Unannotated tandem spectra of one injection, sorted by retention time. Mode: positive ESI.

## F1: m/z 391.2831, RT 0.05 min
59.9611[65]
93.0413[297]
112.0449[232]
120.9537[43]
121.0658[536]
129.0630[239]
149.0245[999]
150.0382[203]
269.0555[253]
269.9944[65]
284.9972[203]
295.2736[145]
306.0654[152]
310.1436[87]
311.0619[594]
312.0741[195]
313.1657[101]
327.3277[72]
329.0911[326]
330.9215[210]
348.9242[203]
351.0937[210]
352.0898[275]
353.8784[87]
369.0789[152]
370.6582[109]
373.1717[369]
374.2965[261]

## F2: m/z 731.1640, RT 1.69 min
307.0030[217]
313.0548[229]
331.0361[130]
349.0642[550]
350.0683[348]
351.0670[333]
355.0687[217]
372.0907[543]
373.0855[150]
374.0741[159]
396.0801[154]
406.1905[174]
408.0248[215]
523.0830[154]
562.0693[135]
575.1497[130]
617.1530[644]
618.1951[256]
619.1445[227]
620.8079[150]
634.2195[285]
635.1764[931]
636.1764[523]
637.1873[360]
658.1954[265]
659.1964[157]
729.1625[152]
731.1534[999]

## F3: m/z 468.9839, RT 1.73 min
258.9755[138]
276.0052[163]
281.0079[149]
285.0358[138]
305.0334[120]
310.9910[124]
333.9547[393]
335.9453[181]
346.9740[197]
351.9776[999]
352.9735[504]
353.9821[353]
354.9244[136]
355.1864[138]
369.9888[493]
370.9951[366]
371.9773[369]
374.9964[800]
376.0063[291]
376.9774[140]
392.0503[151]
403.0083[122]
411.9326[145]
425.1244[122]
444.0147[185]
445.9558[181]
446.9402[219]
449.0667[217]

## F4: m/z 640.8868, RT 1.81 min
274.9469[434]
284.9358[263]
314.9393[412]
318.9357[406]
319.9689[263]
320.9367[318]
334.9272[785]
340.8889[285]
340.9854[318]
358.9838[307]
395.9480[269]
402.9233[329]
411.9160[401]
412.9561[280]
423.9347[368]
428.9575[269]
430.9381[307]
446.9463[329]
447.9367[263]
524.9025[423]
525.9122[999]
529.9093[340]
540.8995[335]
550.0790[258]
552.9131[483]
559.8979[280]
638.8901[434]
640.8806[390]

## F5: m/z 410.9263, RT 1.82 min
109.9628[214]
228.8806[259]
271.9561[288]
272.9395[273]
274.9640[204]
275.9323[229]
295.0060[229]
296.9617[194]
300.9856[199]
311.1261[219]
314.9667[373]
326.9387[283]
332.9631[999]
334.9740[234]
348.9575[224]
355.9664[348]
357.3471[204]
358.3864[268]
361.2848[293]
368.0977[288]
374.9416[199]
383.0021[204]
384.1371[199]
388.2010[288]
390.7141[219]
390.9066[199]
395.9693[204]
409.2134[229]

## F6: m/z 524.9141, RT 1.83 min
204.9639[79]
272.9461[999]
273.9512[347]
274.9511[329]
285.9276[64]
291.9730[135]
292.9918[72]
309.0377[69]
318.9429[630]
319.9274[79]
320.9341[260]
321.9333[238]
322.8845[77]
339.9732[71]
340.9289[104]
342.9355[66]
344.9473[66]
350.9107[132]
361.9671[87]
372.9740[67]
374.0542[64]
386.9753[66]
387.9249[138]
393.1482[69]
411.0932[75]
432.8805[74]
445.9538[67]
501.1515[74]

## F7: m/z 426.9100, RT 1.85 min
106.9469[202]
284.9831[209]
288.9211[594]
289.3149[171]
290.9474[506]
291.9320[417]
292.0811[183]
292.9452[215]
293.9261[259]
294.2227[253]
309.1393[177]
331.0088[228]
338.9078[259]
340.9246[259]
357.0323[196]
358.9377[259]
360.0633[215]
374.9544[525]
375.9319[221]
383.1849[259]
385.9727[196]
391.3151[272]
393.9409[171]
397.9838[297]
398.9437[354]
423.2891[221]
425.0236[272]
425.2919[999]

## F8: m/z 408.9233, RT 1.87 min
204.9579[31]
272.7568[38]
272.9451[999]
273.7364[36]
273.9468[208]
274.8419[41]
274.9544[359]
275.1811[81]
289.2680[38]
291.0614[84]
292.9535[79]
293.9669[62]
295.0013[100]
295.2095[93]
333.0389[69]
333.2324[100]
333.9346[36]
334.2521[108]
336.9742[108]
338.9433[43]
340.9428[79]
359.0024[84]
362.2852[103]
364.1636[79]
383.9844[41]
394.9331[36]
404.0461[100]
407.3054[100]

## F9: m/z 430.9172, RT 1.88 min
106.9497[408]
107.8927[92]
158.9566[357]
273.0260[316]
273.9032[112]
288.9423[438]
295.0076[377]
295.9922[826]
300.9656[112]
319.0153[316]
321.1532[387]
362.9928[296]
364.9407[163]
365.1191[999]
367.6601[92]
388.0878[336]
399.1153[306]
429.2652[866]

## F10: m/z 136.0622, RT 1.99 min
92.0256[202]
94.0370[595]
110.1047[186]
118.9701[93]
119.0360[366]
136.0652[999]

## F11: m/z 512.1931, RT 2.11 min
136.0649[552]
137.0641[47]
267.0863[62]
268.1051[999]
269.1073[112]

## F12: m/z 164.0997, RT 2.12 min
103.0582[213]
105.0721[999]
106.0170[248]
106.0707[262]
108.0419[262]
135.0479[227]
153.8180[106]
164.0965[453]

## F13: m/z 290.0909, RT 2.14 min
94.0304[212]
98.0592[160]
109.0724[304]
110.0550[751]
111.0526[220]
113.0653[96]
118.0824[164]
119.0297[120]
123.0559[128]
125.0781[999]
126.0755[152]
127.0794[176]
129.0693[228]
132.0225[148]
136.0667[224]
137.0493[140]
173.0264[192]
180.8808[52]
181.0999[360]
260.0943[140]
272.1438[180]
274.0972[304]
274.1974[160]
277.7818[80]
284.0693[116]
287.9825[24]

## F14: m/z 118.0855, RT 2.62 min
53.9456[999]

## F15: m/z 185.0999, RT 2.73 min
93.0623[317]
94.0685[999]
96.0762[279]
97.9758[307]
98.0635[442]
98.9315[336]
99.0115[192]
106.0839[490]
108.0605[279]
110.0650[490]
111.1060[336]
129.0120[183]
170.1663[240]
170.8498[106]

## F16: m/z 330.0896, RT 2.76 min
94.0319[33]
97.0254[142]
118.0883[20]
119.0295[18]
119.0907[9]
123.0575[29]
136.0656[429]
270.0686[12]
276.0809[16]
286.1054[28]
288.0262[20]
300.1338[16]
301.0370[29]
301.1527[11]
311.1385[24]
311.8516[14]
312.1447[31]
315.1671[20]
330.0903[999]

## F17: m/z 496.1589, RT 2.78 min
136.0634[449]
137.0642[31]
267.0912[47]
268.1041[999]
269.1021[126]
270.1791[21]

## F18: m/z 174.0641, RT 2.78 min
89.0363[118]
90.0401[191]
91.0426[176]
95.0281[191]
96.0411[999]
98.0542[507]
102.0577[764]
103.0471[933]
104.0890[125]
105.0268[95]
109.0486[213]
117.0755[360]
119.0618[309]
128.0462[507]
130.0575[147]
146.0566[455]

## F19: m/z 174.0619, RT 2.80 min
91.0496[198]
93.0364[61]
96.0408[300]
98.0552[66]
101.0544[78]
101.9506[31]
102.0465[999]
103.0601[306]
104.0483[238]
105.0604[82]
108.0412[59]
113.1007[71]
116.0601[57]
117.0564[132]
118.0697[122]
127.0367[66]
128.0500[221]
129.0524[257]
130.0688[349]
146.0591[123]
147.0661[49]
156.0433[42]
174.0616[198]

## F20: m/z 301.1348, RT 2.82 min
91.0190[133]
91.0609[159]
93.0401[255]
103.0551[330]
107.0609[271]
108.9887[122]
109.1105[287]
110.0701[999]
116.0783[186]
116.9948[218]
123.0560[149]
130.9556[181]
146.0597[234]
157.9932[197]
169.0952[181]
261.0153[170]
266.0572[170]
267.0760[213]
273.1337[505]
273.2284[165]
274.1374[319]
281.0785[207]
282.1284[271]
283.1279[468]
284.1165[701]
285.1277[383]
296.0780[143]
299.1255[149]

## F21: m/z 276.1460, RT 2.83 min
92.9326[187]
94.0644[387]
96.0409[575]
102.1016[300]
104.0543[487]
105.0693[437]
107.0745[375]
109.0422[287]
113.9942[300]
118.0599[300]
123.0411[425]
139.0365[662]
197.9213[112]
248.0310[412]
258.1879[125]
260.0913[999]
261.0905[425]
274.0772[350]

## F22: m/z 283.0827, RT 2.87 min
105.0953[404]
110.0658[999]
111.0791[392]
119.0470[357]
121.0682[440]
130.9538[606]
135.0329[678]
150.0716[440]
151.0535[297]
152.0744[381]
155.0830[309]
199.1006[333]
263.1098[678]
264.1131[155]
267.0903[274]
280.1143[404]
280.8155[214]
281.1306[226]
281.2063[535]

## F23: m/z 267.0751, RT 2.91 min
86.0896[28]
94.0318[76]
97.0223[22]
108.0437[27]
109.0838[45]
111.0861[24]
112.0434[24]
119.0382[462]
122.0634[21]
136.0648[999]
137.0517[223]
138.0477[23]
142.0588[22]
147.0751[27]

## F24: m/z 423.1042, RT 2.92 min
93.0322[375]
109.0745[230]
125.0717[682]
267.1067[240]
267.7257[240]
269.0775[451]
270.0295[519]
282.0893[269]
291.0401[490]
312.0706[999]
321.0816[528]
325.0624[240]
331.0786[394]
337.1101[336]
352.0659[586]
358.1428[327]
363.1183[307]
371.0598[423]
381.0855[384]
382.0838[230]
384.0365[288]
390.1019[259]
392.0787[768]
392.2071[384]
393.1252[288]
395.0653[288]
406.1002[279]
421.1966[547]

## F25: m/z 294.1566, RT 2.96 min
97.0128[43]
98.0428[65]
104.0657[39]
105.0668[50]
109.0788[50]
112.0386[41]
114.0879[89]
125.0639[50]
126.9997[59]
128.1024[35]
141.9738[35]
142.0475[43]
150.1065[45]
254.9922[65]
255.8364[20]
257.9033[51]
258.1295[222]
259.1376[113]
266.0451[49]
273.0308[92]
274.9835[65]
275.3245[24]
276.1481[999]
277.1629[177]
277.9677[21]
278.0901[44]
292.2500[29]

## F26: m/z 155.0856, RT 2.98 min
98.0605[450]
99.0762[445]
100.0969[220]
105.9062[55]
109.0828[176]
110.0525[329]
127.0829[999]
138.0614[187]

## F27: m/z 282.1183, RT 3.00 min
91.0463[192]
92.0486[137]
93.9614[59]
94.0377[178]
97.0291[228]
98.0603[164]
104.0448[192]
105.0681[301]
107.0457[182]
108.0424[173]
109.0566[201]
110.0512[169]
110.1188[114]
113.0996[192]
115.0476[146]
116.8882[73]
123.0774[169]
136.0611[844]
137.0439[260]
149.0818[123]
261.8515[41]
262.0890[388]
265.0811[119]
265.1545[192]
279.9474[55]
280.1110[999]
280.3113[46]

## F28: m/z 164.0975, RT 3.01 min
93.0339[292]
94.0431[53]
98.0628[260]
103.0459[292]
105.0675[999]
108.0547[229]
117.1155[112]
120.0514[239]
121.0498[250]
123.1204[112]
130.0608[181]

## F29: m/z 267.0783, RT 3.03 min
94.0396[102]
96.0512[35]
103.0437[46]
106.0633[78]
108.0498[67]
109.0579[58]
109.9761[69]
114.0539[58]
119.0380[419]
130.0709[48]
136.0651[999]
137.0639[78]
139.9905[85]
152.0602[75]
160.9966[45]
182.9550[62]

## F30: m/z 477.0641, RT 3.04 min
99.0879[160]
111.0615[160]
123.9977[152]
267.0764[999]
268.0863[165]
270.0368[160]
280.0937[213]
285.0643[185]
296.0409[177]
311.0386[261]
320.9819[177]
322.0369[152]
323.0544[229]
324.0606[160]
325.1971[245]
341.0030[381]
342.0962[173]
343.1057[160]
362.0729[209]
364.0610[361]
367.9451[205]
372.0521[197]
381.0956[429]
404.1027[718]
410.1412[148]
422.0965[193]
437.1197[156]
437.2180[281]

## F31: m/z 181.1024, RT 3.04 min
91.0560[479]
94.0517[106]
95.0458[278]
96.0445[520]
100.0355[219]
100.9361[201]
103.0560[727]
106.0273[248]
107.0592[53]
110.0070[89]
113.9613[242]
120.0510[236]
120.9545[71]
121.0640[999]
137.0833[95]
150.0631[30]

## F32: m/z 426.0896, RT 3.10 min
98.0499[296]
99.0976[296]
104.9196[328]
114.0495[320]
114.0951[392]
118.0691[312]
125.0836[320]
253.0126[288]
256.0580[304]
268.0910[376]
270.0386[312]
271.0435[320]
272.0132[999]
273.0509[416]
282.1024[551]
283.0756[328]
295.0289[304]
312.0930[440]
313.0357[799]
321.2019[352]
336.0559[352]
338.0634[488]
347.1224[296]
352.0977[296]
361.2243[344]
362.0905[424]
386.0409[296]
424.1104[503]

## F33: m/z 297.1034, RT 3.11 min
97.0735[500]
98.0599[716]
101.1097[347]
109.0815[358]
110.0333[510]
111.0394[391]
116.9650[282]
122.0752[999]
123.9923[261]
124.0435[423]
125.9711[336]
139.0548[380]
139.9801[315]
156.1530[478]
229.0250[358]
250.0528[489]
254.9937[402]
256.0306[760]
263.7735[228]
265.0764[489]
266.1459[478]
267.0998[380]
269.1254[510]
277.1174[293]
278.0999[391]
279.0791[814]
281.1116[478]
293.0359[391]

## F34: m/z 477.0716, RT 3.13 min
120.0790[144]
124.0676[111]
267.0840[999]
268.0936[255]
269.0746[163]
270.0404[122]
273.0492[113]
277.0448[130]
304.9944[269]
311.2300[111]
322.9865[138]
323.0854[138]
324.2407[113]
341.0122[249]
343.0513[116]
347.9848[127]
363.0773[232]
364.0208[241]
366.2465[119]
380.0910[113]
381.0880[930]
382.1006[130]
402.1056[246]
404.1011[551]
405.1084[349]
410.1014[127]
430.1208[111]
440.0568[138]

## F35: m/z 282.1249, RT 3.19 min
92.0204[60]
94.0314[134]
95.0333[75]
106.0810[44]
110.0253[65]
110.0782[45]
112.0472[38]
113.9574[72]
117.1031[60]
118.0732[57]
119.0337[197]
119.0978[30]
121.0501[72]
123.0428[56]
124.1009[39]
125.1054[86]
126.0394[41]
135.8630[38]
136.0678[999]
137.0643[95]
144.0710[36]
150.0854[69]
151.0768[60]
262.0893[51]
263.0841[51]
265.1061[59]
266.0970[33]
280.1174[143]

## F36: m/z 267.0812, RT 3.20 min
94.0306[221]
105.0804[146]
113.0211[174]
115.0409[126]
119.0324[798]
120.0475[142]
136.0676[999]
137.0589[115]
249.8000[32]
250.0856[111]
255.0792[170]
263.8539[63]

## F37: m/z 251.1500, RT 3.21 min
91.0436[22]
93.0418[198]
95.0606[54]
96.0664[30]
97.0228[21]
100.1098[127]
105.0614[23]
107.0414[33]
110.0719[999]
111.0523[29]
113.0582[22]
119.0224[25]
124.0840[22]
128.0674[20]
130.0759[29]
139.0949[22]
166.0668[54]
249.1493[21]

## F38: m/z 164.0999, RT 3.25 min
91.0608[138]
93.0247[196]
94.0315[222]
101.9624[92]
103.0621[326]
103.9833[238]
105.0675[999]
106.0740[117]
106.9097[54]
107.0366[242]
108.0563[163]
109.0600[230]
119.0340[171]
120.0487[456]
121.0772[222]
145.0700[146]
148.0664[125]
164.1018[192]

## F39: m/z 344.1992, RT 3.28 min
97.0265[127]
100.1114[999]
102.1209[130]
109.1005[148]
120.0342[103]
125.0704[354]
157.0991[124]
164.1003[136]
181.1336[106]
257.0796[97]
268.0311[106]
281.9958[103]
292.0924[166]
299.0259[142]
300.0265[124]
301.0469[160]
301.1377[97]
310.1073[91]
317.0329[281]
318.0164[115]
319.0645[173]
323.0591[124]
325.1191[103]
326.1329[121]
327.0830[103]
330.9813[124]
336.0247[103]
339.1062[118]

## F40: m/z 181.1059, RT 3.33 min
91.0584[391]
93.0800[183]
95.9767[416]
97.9677[183]
99.9491[250]
103.0546[816]
108.0419[300]
121.0653[999]
121.8993[50]
123.0484[166]
125.0726[258]
136.0814[92]
153.0972[508]

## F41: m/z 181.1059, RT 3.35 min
91.0513[730]
93.0686[520]
94.0636[378]
95.9766[327]
96.0410[403]
97.9645[999]
102.9708[285]
106.0738[201]
110.0544[252]
111.0827[395]
113.9797[395]
121.0697[772]
122.1031[50]
148.0609[168]

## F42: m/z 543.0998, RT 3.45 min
123.0725[210]
267.0695[784]
268.0886[351]
282.1320[278]
285.0102[234]
287.0871[234]
290.1142[229]
296.7675[239]
297.0979[784]
298.0897[361]
299.0441[244]
300.1045[361]
301.0099[253]
317.0289[789]
318.0308[234]
323.0636[205]
335.0081[239]
336.9843[249]
343.0933[200]
344.0476[205]
346.0350[200]
350.3528[258]
362.0457[521]
370.0264[205]
374.1030[288]
467.1536[195]
479.1020[458]
543.0994[999]

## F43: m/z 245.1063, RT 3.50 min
91.0438[21]
95.0831[22]
96.0369[25]
97.0771[51]
98.0573[285]
100.0212[21]
100.1082[62]
103.0588[47]
107.0686[24]
108.0479[40]
111.0550[33]
112.0173[23]
115.0553[23]
117.0563[34]
119.0402[23]
120.0800[57]
125.0730[999]
126.0704[111]
127.0520[171]
130.0657[24]
144.0467[44]
181.1025[226]
182.1047[27]

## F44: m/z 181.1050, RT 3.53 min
91.0393[328]
96.0612[351]
97.9716[273]
103.0606[671]
111.9067[219]
115.0521[273]
119.0501[320]
121.0692[898]
122.0746[289]
122.1528[62]
125.0643[999]
135.0600[297]

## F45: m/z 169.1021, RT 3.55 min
94.0644[115]
95.0718[192]
95.9859[29]
96.0810[428]
98.0592[999]
106.9933[62]
115.0409[168]
119.0559[221]
141.0948[159]
149.1289[202]

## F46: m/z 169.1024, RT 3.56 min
95.0801[166]
96.0788[782]
98.0581[999]
106.0751[147]
123.0864[166]
141.1011[135]
142.0549[116]
160.0558[139]
169.0992[240]

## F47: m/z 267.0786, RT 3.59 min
100.0983[360]
105.0596[301]
106.9492[88]
107.0479[992]
108.0339[220]
111.8775[81]
113.0281[360]
113.0865[294]
117.0770[125]
123.0715[191]
124.0763[294]
125.0657[59]
130.0645[411]
136.0599[999]
144.0650[184]
154.0722[154]
265.0230[140]
265.1324[66]
267.0771[999]

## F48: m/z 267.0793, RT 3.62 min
71.1036[43]
90.0277[176]
90.8687[69]
100.1074[406]
100.9875[91]
101.1096[267]
105.0423[134]
107.0641[379]
108.0538[134]
110.0812[224]
113.0323[69]
119.0380[166]
121.0736[171]
123.1099[75]
129.1013[107]
136.0627[999]
137.0491[198]
143.0823[59]
151.0883[69]
165.0524[171]
181.0711[150]
185.0777[176]
247.0887[176]
265.1273[123]
265.2213[246]
267.0831[652]

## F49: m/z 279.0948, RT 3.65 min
92.0464[26]
93.0322[29]
95.0214[39]
99.0327[24]
102.1186[14]
103.0455[26]
107.0630[110]
107.9031[9]
108.0773[42]
109.9166[14]
110.0018[9]
113.0188[49]
114.0353[38]
117.0650[28]
119.0653[32]
122.0682[38]
124.0794[38]
127.0351[56]
134.0991[31]
146.0577[30]
219.0795[32]
255.8631[14]
261.0857[153]
269.0207[30]
277.1061[22]
279.0941[999]

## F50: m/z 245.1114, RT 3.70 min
98.0578[205]
99.0575[21]
103.0533[20]
108.0799[28]
110.0281[36]
125.0720[999]
126.0732[110]
127.0528[183]
130.0695[22]
181.1025[238]
182.1064[33]

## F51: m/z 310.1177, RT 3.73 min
99.0604[163]
102.0492[273]
107.0479[226]
108.0445[99]
110.0617[279]
113.9598[465]
119.0321[168]
121.0359[250]
121.9804[110]
123.9903[250]
127.0472[534]
128.9783[267]
130.0653[337]
130.9691[215]
132.0462[232]
136.0637[859]
145.0946[139]
244.1768[192]
253.1045[215]
264.1239[221]
269.0306[999]
283.0229[250]
289.1184[180]
291.1653[180]
292.1270[139]
293.1624[854]
300.8534[122]
308.0374[168]

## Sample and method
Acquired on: micrOTOF-Q II
Preparation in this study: Cultivation in A1 liquid medium, ethyl acetate extraction, LC-MS on micrOTOF-Q II.
Sample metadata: medium: A1 liquid medium; run type: medium control; extract: ethyl acetate; material: culture extract
Dataset: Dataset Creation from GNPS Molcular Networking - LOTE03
